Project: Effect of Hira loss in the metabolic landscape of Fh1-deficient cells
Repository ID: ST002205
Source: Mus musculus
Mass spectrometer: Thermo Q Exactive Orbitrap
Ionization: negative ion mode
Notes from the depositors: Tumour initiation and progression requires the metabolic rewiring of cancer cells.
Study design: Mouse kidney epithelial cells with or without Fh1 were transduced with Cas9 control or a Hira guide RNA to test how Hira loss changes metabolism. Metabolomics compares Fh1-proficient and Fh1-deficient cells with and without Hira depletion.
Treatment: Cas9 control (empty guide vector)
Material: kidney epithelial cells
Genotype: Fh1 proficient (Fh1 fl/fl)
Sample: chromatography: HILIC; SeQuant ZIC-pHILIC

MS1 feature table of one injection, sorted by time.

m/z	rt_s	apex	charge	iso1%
215.115	416	1.6e5	-	-
396.984	416	1.5e5	-	-
295.008	416	1.5e5	-	-
223.029	416	8.8e4	-	-
110.073	416	8.4e4	-	-
360.012	417	9.0e5	-	-
549.058	417	3.1e5	-	-
344.151	417	1.2e5	-	-
326.125	417	1.1e5	-	-
271.119	417	9.5e4	-	-
245.044	418	6.7e5	-	-
391.155	418	6.2e5	-	-
360.131	418	4.0e5	-	-
354.033	418	3.7e5	1	24
242.104	418	1.8e5	-	-
214.952	418	1.5e5	-	-
204.056	418	1.4e5	-	-
290.089	418	1.3e5	-	-
259.131	418	9.9e4	-	-
438.170	418	9.6e4	-	-
318.011	419	7.4e5	-	-
329.153	419	3.2e5	1	35
311.114	419	3.1e5	-	-
422.160	419	1.6e5	-	-
279.099	419	1.4e5	-	-
364.133	419	1.1e5	-	-
195.051	419	9.2e4	-	-
255.088	419	9.0e4	-	-
75.009	420	2.8e5	-	-
420.182	420	1.2e5	-	-
437.989	420	1.1e5	-	-
383.123	422	3.8e5	-	-
294.180	422	1.6e5	-	-
244.120	422	1.5e5	-	-
361.142	422	1.4e5	-	-
129.033	423	5.1e5	-	-
368.117	423	3.3e5	-	-
241.030	423	2.3e5	-	-
284.030	423	2.3e5	-	-
232.094	423	1.2e5	-	-
